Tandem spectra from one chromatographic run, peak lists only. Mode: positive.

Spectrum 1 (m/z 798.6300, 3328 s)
780.6385 (4)
755.5287 (4)
739.5721 (30)
738.6049 (28)
657.5844 (23)
636.6374 (45)
635.6314 (44)
634.6205 (9)
620.6250 (11)
619.6081 (11)
618.6212 (100)
617.6284 (97)
616.6363 (24)
613.5443 (4)
606.6439 (5)
605.6465 (6)
460.2379 (4)
459.2275 (4)
265.2211 (3)
264.1966 (4)
185.0729 (5)
184.0047 (75)

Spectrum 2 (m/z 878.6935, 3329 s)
819.6090 (5)
796.7599 (4)
761.7194 (17)
760.6499 (3)
747.6371 (18)
746.6907 (4)
737.6239 (13)
695.6562 (6)
605.6642 (5)
577.5529 (4)
564.5366 (4)
184.9560 (7)
184.0039 (100)

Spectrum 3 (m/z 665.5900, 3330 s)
648.6086 (61)
647.6611 (9)
630.6161 (23)
609.4260 (100)
608.5051 (23)
553.3766 (12)
552.3604 (5)
364.2766 (6)
363.2856 (6)
342.2985 (10)
341.2781 (8)

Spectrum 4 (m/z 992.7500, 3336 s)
975.8590 (100)
974.6562 (44)
941.5809 (15)
936.8575 (11)
910.7972 (10)
872.7246 (9)
812.7190 (13)
804.7453 (12)
780.1183 (9)
765.9059 (9)
726.4381 (11)
668.6476 (93)
663.7183 (32)
656.4503 (9)
650.7842 (28)
649.7638 (16)
645.5892 (14)
632.3162 (10)
628.4618 (10)
544.5299 (12)
488.5032 (13)
391.3151 (17)

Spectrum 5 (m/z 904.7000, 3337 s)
887.7173 (6)
787.5974 (5)
773.7036 (9)
768.6993 (5)
721.7047 (6)
605.6164 (6)
594.4401 (6)
593.5058 (4)
186.0469 (9)
185.0037 (36)
183.9944 (100)

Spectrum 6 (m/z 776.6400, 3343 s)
758.5738 (10)
652.6317 (5)
635.6144 (10)
591.5701 (4)
392.2935 (42)
390.2732 (6)
385.2612 (16)
186.0211 (8)
185.0120 (22)
184.0205 (100)

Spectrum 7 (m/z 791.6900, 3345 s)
773.7305 (7)
650.6284 (4)
606.6070 (21)
186.0039 (8)
185.0000 (26)
184.0088 (100)

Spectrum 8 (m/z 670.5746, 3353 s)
654.3755 (4)
653.4021 (58)
652.6429 (100)
634.7373 (8)
614.5034 (96)
613.4336 (14)
558.5491 (6)
555.4607 (4)
546.3914 (3)
523.5167 (8)
425.4072 (8)
411.3261 (3)
397.3724 (3)
385.2412 (15)
339.9626 (7)
311.3234 (3)
296.3159 (20)
295.3407 (10)
268.3036 (4)

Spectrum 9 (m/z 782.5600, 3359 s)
764.6525 (16)
723.5369 (100)
641.6461 (36)
627.5793 (4)
620.6548 (6)
602.6245 (15)
599.5416 (18)
421.3582 (6)
420.3460 (65)
393.2923 (6)
392.2926 (47)
391.3276 (18)
390.3087 (5)
363.2828 (15)
184.0245 (44)

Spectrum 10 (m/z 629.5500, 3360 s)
612.6060 (8)
611.5923 (15)
610.6108 (6)
601.6151 (4)
600.6392 (5)
382.3827 (4)
345.2618 (15)
343.2971 (15)
342.2886 (30)
341.3008 (69)
289.2261 (5)
271.2166 (7)
267.2943 (4)
265.2246 (28)
264.2358 (100)
262.2846 (4)

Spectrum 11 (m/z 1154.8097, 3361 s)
1136.8745 (5)
992.8475 (22)
830.7470 (16)
668.7031 (100)
650.6808 (12)

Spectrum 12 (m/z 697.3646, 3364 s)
680.2302 (80)
678.7126 (8)
641.5086 (9)
573.5480 (3)
340.0057 (19)
323.3168 (100)
305.2854 (16)

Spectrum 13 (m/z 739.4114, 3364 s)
722.2803 (49)
614.6436 (4)
603.5786 (8)
379.3065 (5)
378.2739 (6)
365.3475 (100)
347.3437 (29)
339.9926 (19)
303.2247 (4)
265.2153 (5)

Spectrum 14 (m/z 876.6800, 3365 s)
876.6719 (16)
817.6647 (3)
745.6168 (5)
735.6583 (32)
691.6537 (8)
603.6052 (4)
577.5483 (8)
526.3194 (8)
183.9947 (100)

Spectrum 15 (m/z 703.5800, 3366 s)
685.6010 (28)
365.2709 (42)
364.2629 (46)
340.2924 (11)
339.2724 (10)
184.0335 (100)

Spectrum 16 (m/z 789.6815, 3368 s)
772.7094 (8)
649.5220 (3)
605.5659 (26)
185.0017 (17)
184.0282 (100)

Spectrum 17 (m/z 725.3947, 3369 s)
708.3647 (46)
707.7326 (15)
669.5899 (7)
666.5748 (4)
365.2432 (14)
364.2251 (18)
362.3010 (5)
361.2540 (5)
351.3102 (100)
339.9633 (20)
333.2974 (23)

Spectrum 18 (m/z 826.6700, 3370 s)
808.6938 (3)
767.6234 (5)
766.6534 (8)
685.6635 (36)
684.7317 (3)
627.5741 (29)
504.4096 (3)
184.0310 (100)

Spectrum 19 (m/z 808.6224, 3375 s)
790.6356 (14)
749.5311 (9)
667.6271 (9)
646.6462 (4)
628.6345 (8)
420.3153 (100)
417.3452 (4)
392.2902 (7)
389.2915 (33)
184.0092 (12)

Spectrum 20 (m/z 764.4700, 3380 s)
747.4627 (37)
746.7333 (12)
640.6208 (23)
623.5740 (13)
408.4024 (100)
407.3862 (37)
390.4037 (45)
389.4107 (15)
378.3055 (4)
322.9851 (6)
321.9880 (23)
185.9855 (9)
184.9907 (17)
184.0016 (65)

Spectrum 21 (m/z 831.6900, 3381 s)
813.7190 (26)
669.6939 (14)
186.0349 (4)
185.0021 (11)
184.0249 (100)

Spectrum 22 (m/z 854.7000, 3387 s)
837.6812 (3)
836.7233 (99)
819.4600 (3)
812.6914 (8)
811.6115 (21)
796.7382 (9)
795.6230 (48)
794.6198 (44)
713.6754 (15)
692.7448 (7)
674.6543 (15)
655.6095 (11)
186.0512 (4)
185.0953 (17)
183.9999 (100)

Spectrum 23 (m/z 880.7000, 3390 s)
880.7037 (5)
863.4959 (19)
749.7251 (3)
186.0574 (8)
184.9760 (25)
183.9811 (100)

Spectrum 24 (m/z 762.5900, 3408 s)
621.6144 (12)
577.5201 (13)
185.9909 (8)
184.9797 (22)
184.0175 (100)

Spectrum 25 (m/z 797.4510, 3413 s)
780.3727 (100)
738.5858 (7)
737.5441 (12)
656.5823 (5)
617.6283 (3)
616.5807 (3)
459.2292 (4)
423.3871 (77)
184.0106 (25)

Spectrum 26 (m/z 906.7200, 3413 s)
889.6760 (5)
888.7388 (4)
824.7673 (11)
775.7412 (5)
723.7708 (7)
646.5844 (5)
594.5175 (7)
593.5713 (5)
592.5466 (3)
186.0175 (11)
185.0267 (32)
184.0043 (100)

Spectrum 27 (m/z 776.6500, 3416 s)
758.5459 (6)
635.5707 (3)
591.5588 (6)
392.2724 (30)
390.2549 (5)
385.2414 (10)
185.9714 (4)
184.9909 (13)
183.9907 (100)

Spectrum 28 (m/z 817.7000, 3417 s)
799.7280 (8)
758.6155 (4)
655.6844 (100)
654.6900 (15)
632.6185 (8)
185.9909 (4)
185.0011 (18)
184.0106 (95)

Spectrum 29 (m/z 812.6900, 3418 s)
650.6302 (45)
649.6561 (32)
648.6705 (9)
634.6481 (10)
633.6382 (9)
632.6403 (100)
631.6754 (73)
630.6754 (20)
627.5641 (10)
620.6682 (6)
619.6639 (4)
265.2186 (3)
264.2108 (4)
183.9979 (4)

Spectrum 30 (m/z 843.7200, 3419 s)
825.7594 (25)
824.7674 (17)
718.6925 (3)
505.2352 (4)
186.0002 (6)
184.9942 (22)
184.0027 (100)

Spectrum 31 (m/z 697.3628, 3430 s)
680.1504 (92)
678.6451 (9)
641.5590 (11)
633.7308 (4)
599.5727 (3)
573.5861 (3)
411.3650 (15)
339.9649 (21)
323.2600 (100)
311.3351 (3)
305.2655 (15)

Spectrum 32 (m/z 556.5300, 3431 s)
547.9512 (5)
539.4289 (83)
538.4929 (51)
415.3329 (26)
314.2598 (5)
313.2534 (77)
312.2658 (100)
311.2610 (47)
300.3011 (24)
299.2681 (32)
298.3139 (20)
297.1893 (8)
285.2308 (20)
284.2842 (31)
283.2153 (22)
272.2771 (34)
271.2233 (62)
270.2339 (42)
244.1569 (10)

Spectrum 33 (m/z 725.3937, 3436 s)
708.4091 (48)
707.7596 (25)
669.6390 (6)
666.5129 (8)
365.2609 (27)
364.2536 (31)
362.2795 (10)
361.3663 (8)
351.3179 (100)
339.9594 (20)
333.3476 (25)

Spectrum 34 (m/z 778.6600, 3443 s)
760.5969 (19)
654.6640 (10)
637.6077 (16)
630.6453 (7)
420.3176 (3)
418.2950 (6)
393.3102 (5)
392.2782 (98)
390.2685 (6)
387.2702 (39)
186.0218 (11)
185.0040 (28)
184.0098 (100)

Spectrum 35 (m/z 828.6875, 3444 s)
810.6860 (27)
687.6627 (100)
648.6470 (4)
184.0222 (39)

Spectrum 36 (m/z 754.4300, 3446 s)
737.4177 (40)
736.7485 (17)
735.6238 (4)
711.5654 (5)
695.4855 (6)
613.5773 (10)
393.2935 (8)
392.2864 (19)
380.3716 (100)
379.3751 (37)
363.2760 (5)
362.3508 (34)
361.3531 (13)
340.9821 (6)
339.9766 (18)

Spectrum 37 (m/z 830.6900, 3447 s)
787.6480 (6)
689.7021 (98)
688.7085 (13)
687.6833 (7)
186.0212 (4)
185.0230 (18)
184.0564 (100)

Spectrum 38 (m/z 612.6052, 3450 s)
366.3533 (6)
264.8598 (6)
264.2168 (100)

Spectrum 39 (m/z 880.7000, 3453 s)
863.5651 (8)
862.8575 (4)
821.5654 (12)
798.6261 (5)
749.7201 (3)
739.6859 (19)
621.6016 (5)
185.9952 (7)
185.0048 (18)
184.0159 (100)

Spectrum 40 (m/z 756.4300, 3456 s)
739.3734 (64)
738.2648 (8)
697.5555 (7)
615.7130 (4)
418.3303 (3)
392.3438 (4)
390.2781 (4)
382.4646 (28)
381.3885 (27)
380.3909 (100)
379.3732 (30)
364.3957 (11)
363.4370 (9)
362.3942 (29)
361.3867 (9)
342.9945 (5)
342.0602 (16)
341.0273 (5)
339.8401 (4)

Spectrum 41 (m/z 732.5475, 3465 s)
714.5838 (15)
591.5922 (13)
420.3267 (16)
394.2999 (3)
393.2648 (6)
392.2825 (63)
369.3345 (4)
364.2475 (13)
341.2951 (16)
184.7952 (3)
184.0282 (100)

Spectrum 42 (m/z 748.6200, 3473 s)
730.5712 (5)
607.5706 (14)
385.2600 (9)
364.2145 (23)
184.9703 (7)
184.0196 (100)

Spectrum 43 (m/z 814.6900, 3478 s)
796.7335 (16)
755.6393 (10)
673.6142 (5)
651.7079 (3)
629.5790 (17)
184.9667 (8)
184.0096 (100)

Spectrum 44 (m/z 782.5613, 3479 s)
764.6178 (4)
739.5786 (4)
724.5239 (4)
723.4977 (100)
641.5916 (18)
620.7152 (5)
602.5920 (7)
599.5063 (18)
420.3144 (9)
392.2751 (8)
391.2501 (3)
183.9876 (38)

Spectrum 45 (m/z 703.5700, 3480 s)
685.5749 (23)
365.2321 (23)
364.2322 (26)
340.2673 (7)
339.2689 (5)
184.0168 (100)

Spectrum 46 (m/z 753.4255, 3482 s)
736.3259 (38)
379.3595 (100)
361.3458 (31)
339.9769 (19)

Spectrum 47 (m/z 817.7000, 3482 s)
799.7377 (30)
798.7894 (4)
186.0252 (8)
185.0290 (27)
184.0346 (100)

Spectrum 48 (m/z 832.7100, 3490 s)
814.9282 (4)
671.3810 (5)
670.6859 (100)
669.7145 (30)
668.7145 (11)
503.1020 (5)
429.0817 (4)
356.0467 (6)
355.0507 (31)
281.0010 (7)
184.0141 (6)

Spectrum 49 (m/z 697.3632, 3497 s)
680.1668 (100)
678.6725 (20)
641.5065 (18)
599.6354 (4)
573.4785 (5)
340.0365 (19)
323.2968 (91)
311.2751 (9)
305.2628 (11)

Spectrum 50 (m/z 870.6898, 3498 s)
853.7725 (7)
852.8344 (5)
812.8196 (8)
811.7263 (6)
794.6904 (12)
685.5977 (5)
632.7253 (4)
623.5235 (9)
606.5004 (4)
525.4103 (8)
184.0226 (100)

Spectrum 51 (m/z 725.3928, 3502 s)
708.3541 (54)
707.4666 (19)
669.5690 (5)
666.5068 (14)
365.2312 (32)
364.2365 (37)
362.2601 (12)
361.2485 (11)
351.3198 (100)
339.9758 (20)
333.3248 (23)

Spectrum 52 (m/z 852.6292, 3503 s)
712.4014 (4)
711.6657 (100)
184.0205 (4)

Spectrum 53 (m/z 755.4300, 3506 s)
738.3058 (97)
736.4725 (5)
699.5403 (6)
696.6309 (5)
695.7321 (6)
614.6561 (24)
613.6085 (4)
393.3920 (17)
392.3039 (12)
381.4117 (84)
380.3846 (44)
379.3904 (100)
364.3988 (5)
363.3550 (27)
362.3721 (16)
361.4113 (37)
342.0475 (16)
341.0243 (9)
340.0863 (16)

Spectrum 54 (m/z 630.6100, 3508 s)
613.3071 (5)
612.6135 (100)
600.6710 (16)
368.3781 (5)
280.2445 (6)
264.2425 (18)
262.2354 (66)

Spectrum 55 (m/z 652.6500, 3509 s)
635.4513 (5)
634.6786 (100)
633.7606 (90)
285.2973 (4)
284.3032 (4)

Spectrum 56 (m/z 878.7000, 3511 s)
737.6739 (100)
184.0002 (53)

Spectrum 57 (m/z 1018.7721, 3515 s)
1003.7328 (24)
1001.5933 (35)
1000.9177 (100)
1000.2640 (25)
992.0481 (22)
959.7549 (16)
933.5107 (33)
838.9493 (49)
820.5526 (27)
782.5652 (32)
769.7429 (17)
743.4914 (22)
737.4299 (17)
736.3319 (16)
694.7307 (32)
693.9077 (27)
680.5341 (22)
637.5121 (27)
619.5184 (19)
604.6200 (22)
544.2667 (18)
523.4795 (33)

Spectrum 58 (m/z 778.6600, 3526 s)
760.5881 (19)
743.7275 (6)
655.5994 (5)
654.6561 (100)
637.5864 (17)
418.3295 (6)
393.2894 (5)
392.2899 (86)
390.2734 (7)
387.2886 (37)
186.0283 (8)
185.0165 (27)
184.0234 (100)

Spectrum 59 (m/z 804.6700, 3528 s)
786.7249 (4)
745.5099 (4)
663.6588 (50)
662.6934 (5)
605.5641 (18)
420.3521 (9)
186.0193 (5)
185.0242 (20)
184.0301 (100)

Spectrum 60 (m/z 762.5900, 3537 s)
621.5859 (4)
577.5436 (27)
186.0057 (9)
184.9943 (23)
184.0048 (100)

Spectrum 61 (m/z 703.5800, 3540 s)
685.5966 (23)
497.3270 (5)
365.2425 (20)
364.2386 (24)
340.2538 (7)
339.2571 (5)
184.0304 (100)

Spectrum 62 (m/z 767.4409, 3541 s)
750.4657 (31)
749.8024 (7)
708.5334 (8)
707.5233 (12)
642.6742 (3)
626.5701 (43)
625.5298 (7)
586.6158 (4)
393.3658 (100)
375.3883 (37)
340.0052 (16)
184.0162 (30)

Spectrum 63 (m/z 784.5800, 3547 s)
766.7654 (14)
725.5511 (44)
724.4876 (9)
643.6561 (12)
601.5571 (5)
474.4969 (3)
448.3709 (8)
446.3575 (17)
420.3542 (4)
395.3724 (6)
393.3202 (12)
392.2971 (24)
390.2949 (17)
185.1080 (3)
184.0556 (100)

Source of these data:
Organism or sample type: Homo sapiens
Mass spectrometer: LTQ Orbitrap Velos
Preparation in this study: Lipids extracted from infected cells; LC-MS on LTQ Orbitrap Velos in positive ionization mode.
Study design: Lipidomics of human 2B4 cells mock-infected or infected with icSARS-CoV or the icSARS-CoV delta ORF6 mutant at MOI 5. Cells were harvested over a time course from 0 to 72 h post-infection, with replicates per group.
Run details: strain: 2B4; method: lipidomics, positive ionization, LTQ Orbitrap Velos; treatment: icSARS-CoV infection; time: 60 h post-infection; material: cells; dose: MOI 5
Data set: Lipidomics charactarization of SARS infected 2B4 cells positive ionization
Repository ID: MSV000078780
